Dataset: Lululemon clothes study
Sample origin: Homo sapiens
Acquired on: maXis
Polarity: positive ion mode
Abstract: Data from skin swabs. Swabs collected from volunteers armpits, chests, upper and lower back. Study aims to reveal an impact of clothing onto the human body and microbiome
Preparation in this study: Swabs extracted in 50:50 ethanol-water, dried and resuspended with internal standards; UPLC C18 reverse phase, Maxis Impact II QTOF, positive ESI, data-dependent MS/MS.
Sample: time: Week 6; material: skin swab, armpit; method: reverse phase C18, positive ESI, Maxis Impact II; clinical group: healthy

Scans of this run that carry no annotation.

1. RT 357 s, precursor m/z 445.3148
123.082 / 0.17
148.078 / 0.17
207.107 / 0.15
229.111 / 0.14
242.914 / 0.19
345.204 / 0.14
370.696 / 0.29
384.085 / 0.17
385.163 / 0.16
400.342 / 0.19
405.157 / 0.15
409.160 / 0.14
412.114 / 0.13
426.303 / 0.17
428.180 / 0.17
443.311 / 0.14
443.348 / 0.21
445.317 / 1.00

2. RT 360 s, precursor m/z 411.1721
215.089 / 0.11
241.143 / 0.16
243.169 / 0.19
244.180 / 0.12
245.072 / 0.11
259.153 / 0.16
269.178 / 0.10
287.190 / 0.14
305.183 / 0.10
313.201 / 0.21
331.213 / 0.36
349.237 / 0.10
350.231 / 0.15
392.233 / 0.10
393.160 / 0.47
395.152 / 0.14
395.191 / 0.11
411.172 / 1.00

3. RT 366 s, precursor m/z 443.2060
93.073 / 0.07
95.086 / 0.05
100.112 / 0.10
142.942 / 0.04
144.935 / 0.04
189.088 / 0.04
211.063 / 0.04
227.117 / 0.04
248.159 / 0.04
259.148 / 0.04
277.001 / 0.04
308.081 / 0.05
312.045 / 0.05
363.232 / 0.04
365.141 / 0.04
400.205 / 0.06
425.408 / 0.04
443.205 / 1.00

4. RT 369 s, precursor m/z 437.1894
107.084 / 0.12
117.092 / 0.13
243.159 / 0.19
259.151 / 0.25
261.175 / 0.19
262.177 / 0.18
287.189 / 0.22
317.071 / 0.12
331.211 / 0.19
341.259 / 0.19
342.271 / 0.13
357.226 / 0.18
375.238 / 0.29
401.164 / 0.22
419.177 / 0.24
420.184 / 0.12
421.230 / 0.12
437.187 / 1.00

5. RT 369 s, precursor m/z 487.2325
107.088 / 0.03
142.936 / 0.05
159.071 / 0.05
171.116 / 0.04
212.980 / 0.03
217.145 / 0.03
219.207 / 0.04
241.166 / 0.03
273.173 / 0.05
313.268 / 0.03
367.285 / 0.06
407.269 / 0.09
425.288 / 0.03
428.324 / 0.03
439.224 / 0.04
455.329 / 0.03
468.986 / 0.03
487.231 / 1.00

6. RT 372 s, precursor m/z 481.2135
219.838 / 0.08
243.165 / 0.10
251.067 / 0.09
261.171 / 0.20
262.226 / 0.09
269.183 / 0.11
285.138 / 0.08
287.187 / 0.12
305.199 / 0.17
309.198 / 0.09
331.218 / 0.15
357.233 / 0.14
375.249 / 0.10
401.256 / 0.13
402.254 / 0.09
419.266 / 0.24
420.272 / 0.10
481.215 / 1.00

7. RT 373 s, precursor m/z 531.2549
133.088 / 0.04
142.936 / 0.04
180.144 / 0.04
207.148 / 0.05
237.067 / 0.04
239.094 / 0.07
263.925 / 0.04
277.095 / 0.04
319.210 / 0.04
339.255 / 0.09
359.057 / 0.05
367.292 / 0.04
411.310 / 0.10
449.269 / 0.04
479.242 / 0.04
487.230 / 0.09
529.229 / 0.05
531.258 / 1.00

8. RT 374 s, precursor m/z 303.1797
99.087 / 0.15
113.059 / 0.30
151.069 / 0.18
153.002 / 0.19
155.017 / 0.23
171.013 / 0.38
173.005 / 0.15
180.149 / 0.17
193.186 / 0.14
203.092 / 0.12
207.079 / 0.14
209.190 / 0.14
213.042 / 0.14
221.100 / 0.27
231.217 / 0.14
237.141 / 0.14
294.170 / 0.16
303.180 / 1.00

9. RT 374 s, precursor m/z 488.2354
89.045 / 0.16
133.087 / 0.30
169.189 / 0.22
177.107 / 0.16
189.114 / 0.16
204.183 / 0.15
239.152 / 0.30
240.153 / 0.24
257.248 / 0.27
290.103 / 0.17
319.224 / 0.15
363.260 / 0.18
367.288 / 0.18
388.167 / 0.16
407.336 / 0.98
408.339 / 1.00
453.360 / 0.19
488.231 / 0.74

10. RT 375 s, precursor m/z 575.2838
107.008 / 0.04
160.115 / 0.03
211.150 / 0.03
227.141 / 0.03
243.120 / 0.03
261.114 / 0.03
295.120 / 0.03
301.125 / 0.03
301.186 / 0.03
309.194 / 0.03
331.185 / 0.03
406.722 / 0.04
455.333 / 0.13
456.333 / 0.05
487.265 / 0.03
495.328 / 0.05
556.374 / 0.03
575.284 / 1.00

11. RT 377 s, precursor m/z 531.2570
111.115 / 0.04
133.091 / 0.04
177.123 / 0.04
195.006 / 0.04
239.090 / 0.04
239.145 / 0.04
257.247 / 0.04
322.122 / 0.04
343.242 / 0.04
385.296 / 0.04
387.233 / 0.04
411.305 / 0.05
451.363 / 0.09
452.310 / 0.05
478.530 / 0.04
506.288 / 0.04
515.471 / 0.05
531.257 / 1.00

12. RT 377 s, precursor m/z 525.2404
183.228 / 0.15
185.142 / 0.17
203.131 / 0.15
225.151 / 0.14
233.050 / 0.13
243.163 / 0.15
261.150 / 0.12
261.179 / 0.11
268.167 / 0.12
287.186 / 0.16
339.276 / 0.11
375.242 / 0.11
401.260 / 0.16
423.069 / 0.12
441.342 / 0.11
445.285 / 0.22
481.226 / 0.18
525.239 / 1.00

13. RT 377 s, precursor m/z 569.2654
189.044 / 0.21
205.043 / 0.12
233.066 / 0.16
233.171 / 0.13
234.076 / 0.14
253.214 / 0.13
257.149 / 0.13
261.175 / 0.12
277.095 / 0.18
288.906 / 0.13
308.194 / 0.15
313.280 / 0.15
331.223 / 0.16
357.243 / 0.13
423.175 / 0.12
431.330 / 0.14
489.317 / 0.75
569.266 / 1.00

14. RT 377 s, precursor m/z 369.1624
154.941 / 0.62
161.067 / 0.69
164.926 / 0.43
174.956 / 0.46
192.950 / 0.46
193.122 / 0.34
210.965 / 0.35
218.105 / 0.49
241.070 / 0.40
268.263 / 0.89
322.310 / 0.60
328.195 / 0.35
349.185 / 0.40
354.265 / 0.40
367.110 / 1.00
367.259 / 0.48
367.341 / 0.42
369.160 / 0.34

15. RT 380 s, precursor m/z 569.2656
215.060 / 0.20
255.161 / 0.20
270.082 / 0.20
283.151 / 0.23
287.187 / 0.24
289.222 / 0.25
331.215 / 0.32
375.238 / 0.21
401.250 / 0.20
445.276 / 0.23
489.311 / 0.51
490.307 / 0.25
533.331 / 0.22
539.506 / 0.22
551.189 / 0.20
567.225 / 0.31
567.304 / 0.29
569.271 / 1.00

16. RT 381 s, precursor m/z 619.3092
195.064 / 0.02
222.905 / 0.02
239.084 / 0.02
265.102 / 0.02
281.099 / 0.01
283.113 / 0.02
314.234 / 0.02
346.219 / 0.01
411.298 / 0.02
470.290 / 0.01
499.361 / 0.11
500.363 / 0.04
501.366 / 0.02
511.357 / 0.01
517.362 / 0.02
539.355 / 0.02
617.284 / 0.02
619.310 / 1.00

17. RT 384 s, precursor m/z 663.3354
228.963 / 0.01
239.082 / 0.02
281.106 / 0.02
331.175 / 0.01
363.248 / 0.03
369.164 / 0.01
395.847 / 0.02
462.817 / 0.02
499.360 / 0.01
543.386 / 0.12
544.389 / 0.07
545.391 / 0.04
559.377 / 0.02
563.408 / 0.02
583.384 / 0.02
583.445 / 0.01
584.458 / 0.02
663.337 / 1.00

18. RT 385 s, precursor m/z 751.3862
189.111 / 0.04
243.128 / 0.06
251.199 / 0.04
261.105 / 0.05
332.110 / 0.05
547.565 / 0.04
573.176 / 0.05
577.365 / 0.05
587.408 / 0.08
631.377 / 0.05
631.436 / 0.19
632.318 / 0.04
632.436 / 0.11
633.445 / 0.06
651.468 / 0.12
671.486 / 0.05
749.438 / 0.05
751.389 / 1.00

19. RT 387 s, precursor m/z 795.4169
243.122 / 0.06
302.861 / 0.07
324.320 / 0.06
327.210 / 0.06
363.238 / 0.09
372.231 / 0.09
391.225 / 0.06
429.388 / 0.06
455.184 / 0.07
467.340 / 0.08
468.313 / 0.06
675.467 / 0.16
684.167 / 0.08
694.470 / 0.09
695.450 / 0.08
695.530 / 0.06
716.554 / 0.06
795.411 / 1.00

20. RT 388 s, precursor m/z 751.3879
83.057 / 0.07
179.103 / 0.07
228.133 / 0.06
279.227 / 0.07
324.340 / 0.07
367.150 / 0.05
392.089 / 0.05
406.076 / 0.06
423.270 / 0.06
545.744 / 0.06
547.309 / 0.06
559.381 / 0.06
588.834 / 0.06
631.439 / 0.07
632.460 / 0.06
691.516 / 0.06
693.885 / 0.08
751.389 / 1.00

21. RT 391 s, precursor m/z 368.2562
107.070 / 0.25
187.024 / 0.15
190.947 / 0.11
190.975 / 0.19
197.005 / 0.19
268.263 / 0.32
285.084 / 0.16
331.174 / 0.19
332.792 / 0.23
349.215 / 0.27
350.251 / 0.20
350.865 / 0.24
351.252 / 0.14
366.101 / 0.18
368.258 / 1.00

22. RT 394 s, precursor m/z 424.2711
147.074 / 0.49
195.111 / 0.49
225.108 / 0.64
233.129 / 0.45
245.017 / 0.42
257.181 / 0.45
311.250 / 0.47
314.275 / 0.40
324.325 / 1.00
329.181 / 0.49
337.207 / 0.40
345.230 / 0.38
385.152 / 0.55
389.129 / 0.38
400.155 / 0.53
401.195 / 0.38
408.327 / 0.42
424.271 / 0.87

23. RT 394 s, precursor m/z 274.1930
174.065 / 0.15
186.091 / 0.11
192.182 / 0.12
225.123 / 0.10
230.137 / 0.14
248.006 / 0.10
251.184 / 0.15
255.857 / 0.07
261.182 / 0.11
272.262 / 0.07
274.192 / 1.00

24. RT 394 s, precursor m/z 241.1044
97.105 / 0.25
153.088 / 0.18
192.920 / 0.26
199.056 / 0.22
219.957 / 0.07
227.123 / 0.14
241.104 / 1.00

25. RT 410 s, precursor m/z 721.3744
134.105 / 0.08
179.143 / 0.11
279.210 / 0.09
345.163 / 0.08
365.199 / 0.10
367.181 / 0.09
383.182 / 0.13
395.178 / 0.10
401.199 / 0.10
408.218 / 0.10
426.336 / 0.08
430.168 / 0.10
453.071 / 0.08
547.080 / 0.10
601.423 / 0.13
704.469 / 0.08
719.451 / 0.11
721.375 / 1.00

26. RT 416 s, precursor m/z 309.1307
159.018 / 0.03
167.035 / 0.02
173.988 / 0.02
203.020 / 0.03
251.161 / 0.02
252.938 / 0.03
258.868 / 0.03
259.870 / 0.02
277.217 / 0.03
292.832 / 0.02
304.864 / 0.03
307.149 / 0.02
307.261 / 0.03
309.131 / 1.00

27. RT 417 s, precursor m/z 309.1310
129.127 / 0.03
183.865 / 0.01
217.189 / 0.04
248.881 / 0.02
258.873 / 0.02
288.148 / 0.04
307.157 / 0.03
309.130 / 1.00

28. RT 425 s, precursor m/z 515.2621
97.101 / 0.04
133.089 / 0.04
197.223 / 0.04
207.101 / 0.04
237.104 / 0.05
239.158 / 0.05
247.166 / 0.04
285.285 / 0.04
377.249 / 0.05
389.250 / 0.05
406.296 / 0.04
435.369 / 0.06
455.311 / 0.05
471.230 / 0.04
504.332 / 0.04
513.239 / 0.04
513.347 / 0.05
515.261 / 1.00

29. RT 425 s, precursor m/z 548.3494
117.088 / 0.06
177.113 / 0.09
181.097 / 0.06
188.110 / 0.07
199.123 / 0.07
241.253 / 0.06
327.199 / 0.06
330.298 / 0.06
333.191 / 0.07
354.231 / 0.06
365.138 / 0.06
523.272 / 0.06
537.965 / 0.10
545.355 / 0.11
545.403 / 0.07
546.370 / 0.13
546.397 / 0.09
548.352 / 1.00

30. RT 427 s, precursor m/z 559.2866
186.083 / 0.05
191.179 / 0.05
261.173 / 0.06
273.002 / 0.05
331.098 / 0.06
348.248 / 0.07
367.143 / 0.06
367.315 / 0.05
378.110 / 0.06
397.133 / 0.07
439.336 / 0.11
513.290 / 0.05
513.348 / 0.09
526.366 / 0.06
534.328 / 0.06
557.061 / 0.06
557.395 / 0.07
559.291 / 1.00

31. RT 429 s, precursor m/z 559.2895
249.221 / 0.03
255.272 / 0.03
277.098 / 0.03
313.182 / 0.03
329.231 / 0.03
344.176 / 0.03
355.225 / 0.04
391.282 / 0.03
395.301 / 0.03
436.312 / 0.03
439.343 / 0.03
455.333 / 0.04
479.335 / 0.07
479.399 / 0.06
480.342 / 0.03
480.397 / 0.03
557.388 / 0.03
559.288 / 1.00

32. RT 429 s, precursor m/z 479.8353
113.131 / 0.34
117.093 / 0.34
118.092 / 0.37
128.153 / 0.34
133.089 / 1.00
160.963 / 0.52
221.137 / 0.36
232.128 / 0.37
285.277 / 0.41
286.215 / 0.38
325.028 / 0.37
333.181 / 0.39
371.249 / 0.38
373.216 / 0.76
401.235 / 0.38
457.318 / 0.41
471.825 / 0.74
477.324 / 0.37

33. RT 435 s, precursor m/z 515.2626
89.059 / 0.16
102.063 / 0.14
133.087 / 0.13
151.101 / 0.13
239.148 / 0.23
285.279 / 0.16
319.098 / 0.15
371.747 / 0.15
395.309 / 0.13
435.282 / 0.13
435.365 / 0.53
436.328 / 0.13
441.250 / 0.16
441.334 / 0.16
477.785 / 0.13
495.361 / 0.12
499.363 / 0.18
515.260 / 1.00

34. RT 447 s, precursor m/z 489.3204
89.064 / 0.08
128.142 / 0.06
133.089 / 0.10
134.089 / 0.06
164.103 / 0.09
175.112 / 0.06
188.101 / 0.09
211.081 / 0.06
221.154 / 0.08
232.132 / 0.07
267.150 / 0.06
320.173 / 0.05
327.218 / 0.06
465.266 / 0.05
473.334 / 0.05
478.339 / 0.06
478.828 / 0.10
489.321 / 1.00

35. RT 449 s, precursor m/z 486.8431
85.104 / 0.58
127.150 / 0.49
133.085 / 1.00
247.078 / 0.61
258.997 / 0.51
289.200 / 0.46
305.152 / 0.44
309.688 / 0.46
327.260 / 0.51
343.311 / 0.42
373.203 / 0.42
373.711 / 0.63
377.231 / 0.47
395.253 / 0.44
421.247 / 0.53
456.731 / 0.49
476.875 / 0.63
479.331 / 0.67

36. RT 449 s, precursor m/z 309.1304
141.904 / 0.03
149.127 / 0.06
185.103 / 0.04
236.886 / 0.04
246.077 / 0.03
258.863 / 0.04
277.074 / 0.05
288.009 / 0.04
306.096 / 0.02
309.131 / 1.00

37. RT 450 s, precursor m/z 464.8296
89.064 / 0.98
107.070 / 0.53
111.119 / 0.67
133.089 / 0.65
177.113 / 0.93
178.113 / 0.86
197.108 / 0.60
199.098 / 0.53
283.177 / 0.84
287.911 / 0.67
333.185 / 0.56
349.170 / 0.81
351.192 / 1.00
391.181 / 0.58
403.791 / 0.58
419.230 / 0.65
437.235 / 0.60
457.826 / 0.63

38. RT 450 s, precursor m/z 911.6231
343.322 / 0.06
435.205 / 0.09
443.285 / 0.09
445.304 / 0.11
450.099 / 0.10
459.263 / 0.05
552.299 / 0.05
627.463 / 0.09
636.434 / 0.05
638.677 / 0.08
779.527 / 0.05
799.430 / 0.07
814.000 / 0.07
815.046 / 0.06
851.606 / 0.06
906.823 / 0.06
907.662 / 0.05
911.627 / 1.00

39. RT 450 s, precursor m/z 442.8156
83.088 / 0.58
127.150 / 0.43
156.166 / 0.48
191.167 / 0.43
211.248 / 0.53
219.121 / 0.70
311.197 / 0.43
329.186 / 1.00
329.690 / 0.52
344.324 / 0.45
357.198 / 0.52
362.335 / 0.52
383.289 / 0.52
393.212 / 0.47
411.370 / 0.45
414.299 / 0.43
434.303 / 0.45
442.814 / 1.00

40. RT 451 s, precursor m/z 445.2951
89.060 / 0.10
141.155 / 0.14
144.076 / 0.14
175.090 / 0.11
189.108 / 0.12
281.267 / 0.12
309.138 / 0.11
313.199 / 0.14
313.245 / 0.11
321.197 / 0.11
329.191 / 0.10
351.660 / 0.11
360.945 / 0.11
413.242 / 0.10
440.267 / 0.14
442.812 / 0.13
443.386 / 0.14
445.293 / 1.00

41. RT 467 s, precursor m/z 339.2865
200.156 / 0.09
213.786 / 0.12
219.865 / 0.09
222.056 / 0.09
305.150 / 0.09
322.309 / 0.10
337.107 / 0.11
339.286 / 1.00

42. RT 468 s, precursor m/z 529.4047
80.949 / 0.12
133.081 / 0.08
175.146 / 0.09
184.893 / 0.08
195.120 / 0.09
209.156 / 0.09
230.050 / 0.13
239.145 / 0.08
361.264 / 0.06
370.800 / 0.15
373.220 / 0.11
391.108 / 0.11
449.413 / 0.10
485.799 / 0.07
526.261 / 0.07
526.371 / 0.07
527.358 / 0.07
529.405 / 1.00

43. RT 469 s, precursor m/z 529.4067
239.118 / 0.09
239.152 / 0.11
286.182 / 0.08
306.930 / 0.08
309.125 / 0.08
390.211 / 0.10
449.376 / 0.07
449.405 / 0.09
450.399 / 0.08
471.444 / 0.08
489.832 / 0.08
489.863 / 0.10
491.006 / 0.08
497.385 / 0.11
509.319 / 0.08
519.141 / 0.08
526.417 / 0.08
529.409 / 1.00

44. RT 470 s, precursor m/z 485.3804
83.086 / 0.25
175.007 / 0.16
251.121 / 0.18
309.066 / 0.04
335.137 / 0.18
341.168 / 0.10
372.194 / 0.13
395.215 / 0.16
405.352 / 0.18
414.118 / 0.13
415.924 / 0.20
439.346 / 0.12
463.135 / 0.10
466.295 / 0.13
466.820 / 0.07
483.318 / 0.14
483.365 / 0.27
485.383 / 1.00

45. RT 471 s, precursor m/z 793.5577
175.130 / 0.14
239.083 / 0.14
254.159 / 0.12
289.120 / 0.11
321.229 / 0.16
362.862 / 0.17
389.974 / 0.12
550.696 / 0.11
562.649 / 0.12
609.398 / 0.16
654.069 / 0.11
671.526 / 0.13
672.508 / 0.12
694.011 / 0.14
715.133 / 0.13
720.496 / 0.13
791.898 / 0.12
793.561 / 1.00

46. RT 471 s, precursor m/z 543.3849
162.991 / 0.11
201.087 / 0.08
209.083 / 0.12
240.999 / 0.09
260.921 / 0.11
309.135 / 0.12
330.309 / 0.17
428.827 / 0.09
450.345 / 0.12
461.272 / 0.10
483.374 / 0.12
484.364 / 0.07
528.465 / 0.07
540.504 / 0.13
541.350 / 0.13
541.389 / 0.08
541.713 / 0.16
543.387 / 1.00

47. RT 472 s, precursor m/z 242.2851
240.233 / 0.19
242.282 / 1.00

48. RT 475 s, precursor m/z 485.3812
164.972 / 0.20
175.146 / 0.17
180.998 / 0.09
284.815 / 0.16
349.860 / 0.04
378.727 / 0.18
405.358 / 0.14
441.096 / 0.07
445.802 / 0.22
467.370 / 0.14
485.384 / 1.00

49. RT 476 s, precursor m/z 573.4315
133.086 / 0.13
143.110 / 0.15
245.136 / 0.07
291.060 / 0.07
297.242 / 0.08
321.905 / 0.08
352.824 / 0.09
375.042 / 0.09
519.263 / 0.05
535.254 / 0.07
537.000 / 0.11
537.676 / 0.03
537.930 / 0.05
554.447 / 0.10
571.424 / 0.05
571.566 / 0.04
573.435 / 1.00

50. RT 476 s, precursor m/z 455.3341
142.917 / 0.14
217.213 / 0.14
242.855 / 0.21
267.884 / 0.14
320.299 / 0.03
387.779 / 0.08
416.976 / 0.09
453.364 / 0.08
455.334 / 1.00

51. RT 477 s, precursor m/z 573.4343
364.820 / 0.06
384.723 / 0.01
408.348 / 0.06
443.350 / 0.03
496.396 / 0.07
511.848 / 0.06
519.305 / 0.04
539.003 / 0.06
540.483 / 0.05
550.030 / 0.05
554.363 / 0.04
555.114 / 0.05
563.516 / 0.02
571.410 / 0.07
571.459 / 0.04
573.434 / 1.00

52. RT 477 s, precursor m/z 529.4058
105.007 / 0.08
239.158 / 0.06
241.078 / 0.06
253.139 / 0.06
285.008 / 0.04
342.771 / 0.03
344.787 / 0.05
437.724 / 0.05
446.718 / 0.08
449.380 / 0.06
475.405 / 0.03
482.776 / 0.06
489.344 / 0.07
490.327 / 0.04
495.340 / 0.07
525.148 / 0.05
529.408 / 1.00

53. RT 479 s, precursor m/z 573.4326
236.844 / 0.09
273.088 / 0.12
303.913 / 0.18
337.127 / 0.12
347.732 / 0.11
366.800 / 0.07
434.363 / 0.11
472.976 / 0.10
489.061 / 0.08
527.958 / 0.16
549.072 / 0.12
571.432 / 0.14
573.432 / 1.00

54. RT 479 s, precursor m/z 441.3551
157.041 / 0.08
322.820 / 0.07
324.808 / 0.14
333.189 / 0.05
361.328 / 0.04
439.342 / 0.08
441.355 / 1.00

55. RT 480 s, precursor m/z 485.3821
81.033 / 0.09
115.114 / 0.08
168.110 / 0.05
173.151 / 0.07
175.141 / 0.04
184.884 / 0.06
209.112 / 0.06
231.192 / 0.06
263.194 / 0.04
363.109 / 0.06
422.717 / 0.05
430.276 / 0.04
439.312 / 0.08
441.874 / 0.04
456.333 / 0.08
481.310 / 0.06
483.374 / 0.05
485.382 / 1.00

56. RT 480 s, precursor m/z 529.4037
245.138 / 0.17
355.811 / 0.06
369.287 / 0.13
412.021 / 0.12
447.704 / 0.07
468.697 / 0.10
510.177 / 0.13
522.103 / 0.05
526.384 / 0.10
526.465 / 0.10
527.271 / 0.09
527.350 / 0.11
527.382 / 0.13
527.417 / 0.09
529.406 / 1.00

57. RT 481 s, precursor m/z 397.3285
239.210 / 0.47
284.795 / 0.90
296.268 / 0.68
296.295 / 1.00
297.293 / 0.47
327.791 / 0.82
352.378 / 0.53
354.287 / 0.47
369.191 / 0.55
373.766 / 0.42

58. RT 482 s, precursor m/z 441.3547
275.086 / 0.09
324.805 / 0.06
361.108 / 0.06
385.226 / 0.06
394.708 / 0.04
397.764 / 0.07
405.302 / 0.07
436.237 / 0.05
436.798 / 0.05
439.320 / 0.08
439.846 / 0.07
441.355 / 1.00

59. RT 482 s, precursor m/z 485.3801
140.071 / 0.15
184.887 / 0.15
210.113 / 0.11
220.944 / 0.12
264.161 / 0.13
358.766 / 0.03
405.359 / 0.16
439.312 / 0.09
443.139 / 0.07
466.733 / 0.08
467.361 / 0.07
480.786 / 0.07
483.330 / 0.08
483.524 / 0.15
485.379 / 1.00

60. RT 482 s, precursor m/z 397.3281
166.994 / 0.14
315.159 / 0.15
354.317 / 0.04
397.327 / 1.00

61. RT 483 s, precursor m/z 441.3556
123.120 / 0.24
184.890 / 0.15
191.165 / 0.13
284.812 / 0.14
292.155 / 0.14
346.711 / 0.16
381.199 / 0.14
389.805 / 0.18
420.705 / 0.10
437.498 / 0.08
439.299 / 0.12
441.354 / 1.00

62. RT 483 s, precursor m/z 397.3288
162.907 / 0.17
227.949 / 0.16
237.200 / 0.18
290.808 / 0.17
296.312 / 0.21
342.235 / 0.21
397.332 / 1.00

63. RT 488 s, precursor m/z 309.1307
93.070 / 0.09
168.862 / 0.08
177.049 / 0.05
232.029 / 0.06
273.220 / 0.06
282.839 / 0.03
286.862 / 0.05
289.818 / 0.05
307.143 / 0.08
309.130 / 1.00

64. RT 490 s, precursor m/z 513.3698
81.022 / 0.29
87.046 / 0.23
116.114 / 0.23
117.092 / 0.23
173.154 / 0.34
175.135 / 0.35
214.150 / 0.22
233.174 / 0.22
341.263 / 0.22
343.769 / 0.29
350.224 / 0.26
402.260 / 0.20
440.686 / 0.20
445.998 / 0.18
493.412 / 0.16
503.210 / 0.16
511.414 / 0.23
513.372 / 1.00

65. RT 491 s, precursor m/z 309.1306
123.083 / 0.04
235.091 / 0.05
280.716 / 0.03
309.130 / 1.00

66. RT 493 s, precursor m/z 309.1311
175.088 / 0.03
233.186 / 0.08
258.843 / 0.03
309.131 / 1.00

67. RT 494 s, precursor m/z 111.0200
100.010 / 1.00
101.009 / 0.53
109.018 / 0.47

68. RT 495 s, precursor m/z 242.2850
241.103 / 0.31
242.108 / 0.22
242.280 / 1.00
242.727 / 0.11

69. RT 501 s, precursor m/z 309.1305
117.093 / 0.06
235.155 / 0.06
238.736 / 0.03
259.245 / 0.04
265.218 / 0.01
309.131 / 1.00

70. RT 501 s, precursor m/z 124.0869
123.089 / 0.23
123.983 / 0.09
124.041 / 0.11
124.086 / 1.00

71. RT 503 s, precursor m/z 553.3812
117.086 / 0.18
173.158 / 0.14
184.887 / 0.15
190.867 / 0.16
229.916 / 0.17
307.257 / 0.22
337.122 / 0.14
369.270 / 0.15
429.234 / 0.14
446.288 / 0.14
475.289 / 0.14
523.189 / 0.15
536.990 / 0.14
543.424 / 0.14
550.634 / 0.18
551.342 / 0.15
551.610 / 0.17
553.385 / 1.00

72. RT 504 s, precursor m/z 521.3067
107.088 / 0.23
184.884 / 0.11
217.098 / 0.16
263.834 / 0.16
309.121 / 0.15
312.935 / 0.12
337.276 / 0.17
344.763 / 0.15
385.777 / 0.10
416.357 / 0.16
418.277 / 0.13
438.226 / 0.12
441.312 / 0.12
441.354 / 1.00
442.365 / 0.49
445.325 / 0.09
518.341 / 0.10
521.301 / 0.14

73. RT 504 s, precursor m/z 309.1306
149.100 / 0.05
160.907 / 0.04
184.895 / 0.09
218.865 / 0.06
223.101 / 0.05
251.126 / 0.03
268.297 / 0.07
269.293 / 0.05
297.005 / 0.05
309.129 / 1.00

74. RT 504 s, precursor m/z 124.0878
107.080 / 0.08
124.086 / 1.00
